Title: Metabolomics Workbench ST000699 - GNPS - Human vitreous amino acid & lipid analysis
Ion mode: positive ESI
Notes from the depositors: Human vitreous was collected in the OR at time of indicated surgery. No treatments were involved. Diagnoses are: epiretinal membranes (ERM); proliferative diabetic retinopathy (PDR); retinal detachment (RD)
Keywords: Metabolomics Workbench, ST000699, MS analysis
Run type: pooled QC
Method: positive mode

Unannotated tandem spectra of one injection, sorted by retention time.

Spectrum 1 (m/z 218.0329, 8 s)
(54.9850 | 35)|(56.9641 | 32)|(98.9702 | 999)|(116.9804 | 64)|(139.9934 | 183)|(158.0032 | 278)|(158.9866 | 234)|(159.0231 | 46)|(176.9974 | 53)|(200.0109 | 50)

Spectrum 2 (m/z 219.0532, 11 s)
(54.9843 | 36)|(98.9700 | 999)|(99.9722 | 42)|(116.9789 | 49)|(158.9873 | 269)|(159.0233 | 126)|(176.9957 | 67)|(177.0330 | 32)

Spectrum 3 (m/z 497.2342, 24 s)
(136.9399 | 375)|(218.9426 | 280)|(234.9163 | 183)|(300.9464 | 113)|(316.9198 | 377)|(332.8951 | 66)|(398.9220 | 126)|(414.8924 | 13)|(497.2343 | 999)

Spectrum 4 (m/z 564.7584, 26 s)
(112.8983 | 261)|(114.8929 | 314)|(133.0841 | 87)|(136.9414 | 483)|(138.9398 | 199)|(176.8731 | 176)|(212.8653 | 81)|(218.9486 | 80)|(220.9438 | 100)|(234.9143 | 180)|(270.8347 | 226)|(286.8033 | 212)|(286.9363 | 76)|(286.9770 | 274)|(292.8737 | 396)|(294.8723 | 541)|(294.9276 | 125)|(300.9431 | 135)|(302.9025 | 78)|(302.9470 | 211)|(308.8486 | 275)|(310.8460 | 157)|(316.9221 | 99)|(318.9271 | 90)|(330.9917 | 81)|(464.7820 | 108)|(466.7422 | 93)|(466.7632 | 95)|(466.7844 | 999)|(466.9968 | 193)|(504.7129 | 100)|(504.8810 | 100)|(520.7601 | 76)|(538.8114 | 78)|(547.3315 | 222)|(564.7635 | 820)

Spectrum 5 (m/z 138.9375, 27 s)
(56.9689 | 49)|(94.9334 | 999)|(123.0939 | 218)

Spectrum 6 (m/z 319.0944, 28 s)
(94.9301 | 25)|(136.9407 | 106)|(138.9385 | 191)|(160.9030 | 13)|(176.8750 | 8)|(176.9334 | 6)|(218.9402 | 52)|(220.9410 | 103)|(221.0323 | 25)|(233.0302 | 6)|(234.9285 | 9)|(236.9130 | 55)|(274.9080 | 39)|(319.0943 | 999)

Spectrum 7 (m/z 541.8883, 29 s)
(156.0416 | 78)|(312.2110 | 49)|(361.9796 | 80)|(376.9303 | 136)|(405.9545 | 56)|(421.9243 | 359)|(443.9095 | 113)|(443.9200 | 59)|(459.8857 | 999)|(541.8929 | 543)

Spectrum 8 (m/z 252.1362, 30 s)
(101.0590 | 27)|(105.0661 | 58)|(107.0844 | 8)|(119.0489 | 25)|(119.0908 | 33)|(133.0651 | 9)|(153.0567 | 28)|(157.0927 | 38)|(175.1129 | 50)|(179.1045 | 56)|(210.1181 | 160)|(210.9896 | 33)|(217.1143 | 22)|(235.1322 | 58)|(235.1607 | 80)|(235.1686 | 102)|(235.1918 | 58)|(252.1364 | 999)

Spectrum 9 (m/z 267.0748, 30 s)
(57.0823 | 26)|(91.0571 | 41)|(93.0749 | 33)|(98.9884 | 30)|(123.0789 | 38)|(133.0623 | 30)|(135.0750 | 60)|(169.0452 | 44)|(191.1036 | 35)|(207.1414 | 86)|(221.1864 | 64)|(249.1876 | 148)|(250.1882 | 14)|(267.0774 | 999)

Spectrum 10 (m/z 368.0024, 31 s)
(133.1033 | 8)|(164.9584 | 53)|(184.0397 | 8)|(205.9872 | 30)|(236.0322 | 35)|(251.9818 | 8)|(263.9829 | 11)|(263.9960 | 14)|(264.9931 | 27)|(266.0001 | 21)|(278.0067 | 265)|(280.0220 | 12)|(286.0472 | 22)|(307.9791 | 26)|(321.9963 | 91)|(324.0025 | 104)|(327.0926 | 19)|(351.1713 | 16)|(368.0016 | 999)

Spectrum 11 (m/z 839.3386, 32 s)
(425.1359 | 529)|(453.1670 | 999)|(839.3362 | 148)

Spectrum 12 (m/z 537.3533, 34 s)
(119.0990 | 38)|(123.0914 | 171)|(453.1647 | 287)|(454.1631 | 51)|(454.1909 | 37)|(455.1687 | 999)|(475.1328 | 56)|(475.1634 | 138)|(477.1530 | 30)|(519.3197 | 31)|(537.3549 | 526)

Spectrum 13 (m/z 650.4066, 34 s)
(119.0862 | 77)|(219.1743 | 650)|(281.1391 | 29)|(415.2110 | 323)|(432.2366 | 64)|(437.1907 | 36)|(454.1733 | 45)|(650.4029 | 999)

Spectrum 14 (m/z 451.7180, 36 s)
(147.1119 | 31)|(271.1987 | 43)|(272.2059 | 95)|(323.2773 | 62)|(341.2688 | 32)|(341.2851 | 101)|(341.2922 | 32)|(398.2945 | 52)|(416.3160 | 999)|(434.3302 | 395)

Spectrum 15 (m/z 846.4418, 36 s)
(119.0858 | 134)|(135.0806 | 48)|(281.1388 | 111)|(397.2016 | 30)|(415.2113 | 999)|(432.2381 | 411)|(846.4421 | 145)

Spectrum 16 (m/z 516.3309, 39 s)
(57.0730 | 34)|(102.1278 | 776)|(127.1100 | 49)|(155.1445 | 28)|(327.2512 | 345)|(355.2827 | 656)|(516.3298 | 999)

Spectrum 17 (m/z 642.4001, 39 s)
(119.0847 | 341)|(129.0524 | 34)|(135.0798 | 83)|(175.1435 | 50)|(228.1949 | 170)|(228.2659 | 290)|(281.1365 | 146)|(415.2032 | 999)|(432.2354 | 71)|(438.1996 | 111)|(582.1628 | 55)

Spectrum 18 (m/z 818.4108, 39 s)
(119.0851 | 108)|(281.1343 | 59)|(387.1837 | 207)|(404.2131 | 86)|(415.2110 | 999)|(432.2375 | 492)|(818.4152 | 164)

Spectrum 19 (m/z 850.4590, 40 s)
(119.0856 | 160)|(120.0876 | 110)|(281.1415 | 41)|(282.1424 | 80)|(283.1414 | 51)|(284.1494 | 32)|(415.2087 | 355)|(416.2151 | 730)|(417.2181 | 999)|(418.2210 | 743)|(419.2210 | 301)|(432.2438 | 168)|(433.2404 | 434)|(434.2403 | 526)|(435.2455 | 460)|(436.1822 | 32)|(436.2487 | 208)|(437.1984 | 38)|(850.4536 | 537)

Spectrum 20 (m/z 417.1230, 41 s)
(119.0854 | 999)|(120.0880 | 702)|(121.0917 | 161)|(133.0641 | 36)|(135.0796 | 66)|(136.0823 | 47)

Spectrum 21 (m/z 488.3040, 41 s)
(57.0720 | 58)|(74.0975 | 188)|(119.0853 | 31)|(127.1111 | 81)|(299.2243 | 80)|(327.2529 | 999)|(355.2898 | 44)|(415.2104 | 78)|(428.0152 | 80)|(488.2992 | 798)

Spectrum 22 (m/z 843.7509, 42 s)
(415.2059 | 143)|(416.2155 | 83)|(428.2002 | 30)|(429.1577 | 41)|(429.2113 | 38)|(429.2610 | 38)|(429.2919 | 175)|(432.2312 | 66)|(437.1908 | 74)|(453.1683 | 999)|(454.1682 | 75)|(455.1615 | 55)|(456.1526 | 42)|(456.1713 | 37)|(457.1770 | 63)|(783.1936 | 41)

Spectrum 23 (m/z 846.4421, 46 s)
(119.0859 | 101)|(135.0807 | 30)|(281.1385 | 74)|(415.2112 | 999)|(432.2376 | 269)|(846.4417 | 91)

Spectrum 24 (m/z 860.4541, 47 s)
(119.0859 | 73)|(281.1334 | 36)|(415.2109 | 289)|(429.2248 | 999)|(432.2386 | 118)|(437.1899 | 140)|(445.2523 | 48)|(446.2535 | 688)|(473.2703 | 55)|(474.2638 | 90)|(798.1580 | 66)|(798.1982 | 33)|(860.4556 | 205)

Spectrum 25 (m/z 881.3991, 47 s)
(453.1674 | 214)|(467.1828 | 999)

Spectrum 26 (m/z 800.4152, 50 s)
(119.0854 | 107)|(281.1368 | 68)|(313.1185 | 132)|(369.1811 | 616)|(386.2083 | 305)|(415.2103 | 999)|(432.2371 | 284)|(800.4105 | 177)

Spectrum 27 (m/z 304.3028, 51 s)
(58.0676 | 25)|(91.0559 | 113)|(113.0598 | 53)|(203.1434 | 55)|(212.2372 | 148)|(219.1743 | 403)|(262.9798 | 13)|(287.1481 | 16)|(304.2994 | 999)

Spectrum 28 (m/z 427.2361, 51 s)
(59.0633 | 385)|(283.1728 | 22)|(284.1840 | 17)|(344.9815 | 14)|(410.3212 | 20)|(427.2330 | 999)

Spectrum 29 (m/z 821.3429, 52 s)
(407.1378 | 127)|(407.1821 | 617)|(437.1924 | 999)|(453.1660 | 975)

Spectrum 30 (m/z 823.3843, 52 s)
(407.1823 | 157)|(408.1436 | 44)|(408.1860 | 247)|(409.1382 | 70)|(409.1795 | 412)|(409.2547 | 52)|(415.2125 | 54)|(416.2175 | 48)|(437.1926 | 999)|(438.1982 | 388)|(439.1985 | 330)|(453.1675 | 464)|(454.1664 | 258)|(455.1675 | 513)|(455.2538 | 94)|(823.3818 | 858)

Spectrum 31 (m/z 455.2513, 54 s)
(59.0631 | 364)|(335.1987 | 21)|(438.3472 | 18)|(455.2538 | 999)

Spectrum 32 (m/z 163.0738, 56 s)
(51.0266 | 45)|(77.0402 | 570)|(105.0344 | 999)|(107.0726 | 31)|(163.0748 | 843)

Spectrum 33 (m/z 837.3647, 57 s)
(416.2154 | 35)|(422.2041 | 51)|(423.1567 | 851)|(437.1920 | 83)|(438.1931 | 60)|(439.1985 | 51)|(453.1680 | 999)|(495.2144 | 553)|(837.3641 | 217)

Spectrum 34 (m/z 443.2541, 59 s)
(59.0633 | 792)|(117.0698 | 31)|(119.0876 | 108)|(147.1214 | 69)|(214.9625 | 31)|(275.2314 | 47)|(323.1527 | 38)|(338.9989 | 46)|(382.9924 | 41)|(389.3399 | 153)|(407.3496 | 50)|(443.2546 | 999)

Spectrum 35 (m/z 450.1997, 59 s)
(107.0855 | 32)|(119.0860 | 448)|(135.0797 | 64)|(393.0865 | 44)|(394.0928 | 64)|(397.3130 | 38)|(431.7980 | 33)|(433.1797 | 999)|(450.1992 | 156)

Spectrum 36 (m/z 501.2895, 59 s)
(59.0634 | 160)|(69.0452 | 8)|(102.1267 | 9)|(103.0895 | 12)|(103.1303 | 18)|(119.0847 | 41)|(123.1159 | 10)|(135.1246 | 11)|(261.1111 | 10)|(261.1316 | 10)|(322.2773 | 6)|(360.2579 | 58)|(399.0824 | 25)|(399.1518 | 49)|(407.1868 | 12)|(415.2181 | 56)|(419.1811 | 28)|(419.1909 | 57)|(441.0456 | 19)|(441.1185 | 71)|(448.3617 | 10)|(466.3745 | 20)|(482.9620 | 7)|(483.2831 | 13)|(483.3776 | 20)|(484.3059 | 7)|(484.3696 | 27)|(501.2950 | 999)

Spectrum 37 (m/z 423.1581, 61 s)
(175.0138 | 11)|(214.0434 | 6)|(214.0610 | 10)|(242.9758 | 7)|(289.1001 | 6)|(294.0428 | 13)|(302.0220 | 6)|(302.0309 | 16)|(303.0237 | 6)|(328.0130 | 10)|(341.2036 | 8)|(346.0194 | 159)|(349.0915 | 20)|(349.1103 | 6)|(350.0983 | 75)|(378.9550 | 11)|(396.9535 | 9)|(406.1613 | 127)|(423.1551 | 999)

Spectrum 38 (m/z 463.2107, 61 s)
(59.0630 | 173)|(104.9938 | 12)|(173.1342 | 8)|(253.9730 | 14)|(257.0332 | 9)|(330.9195 | 10)|(343.0623 | 11)|(346.0239 | 5)|(365.1279 | 5)|(380.9545 | 17)|(381.1054 | 64)|(381.2306 | 22)|(382.2950 | 22)|(401.2646 | 12)|(403.1327 | 35)|(403.1468 | 12)|(403.1667 | 12)|(403.1990 | 12)|(403.2113 | 38)|(421.1784 | 6)|(422.1636 | 16)|(422.1787 | 73)|(422.1984 | 29)|(433.2052 | 18)|(445.3332 | 26)|(446.1194 | 20)|(446.2281 | 30)|(463.2118 | 999)

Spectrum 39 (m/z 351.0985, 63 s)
(133.0312 | 47)|(163.0656 | 52)|(193.0619 | 202)|(202.0664 | 131)|(203.0828 | 73)|(231.0782 | 78)|(233.0562 | 31)|(259.0705 | 49)|(259.0855 | 132)|(277.0846 | 510)|(319.2236 | 210)|(334.2400 | 75)|(351.0971 | 999)

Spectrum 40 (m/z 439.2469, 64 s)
(59.0564 | 41)|(88.1141 | 37)|(113.0689 | 86)|(119.0850 | 999)|(127.0768 | 60)|(133.0646 | 293)|(135.0800 | 47)|(214.9542 | 231)|(240.1521 | 31)|(256.9632 | 43)|(258.9598 | 238)|(261.1111 | 517)|(274.9854 | 45)|(316.9835 | 72)|(337.2061 | 99)|(338.2083 | 333)|(439.2444 | 390)
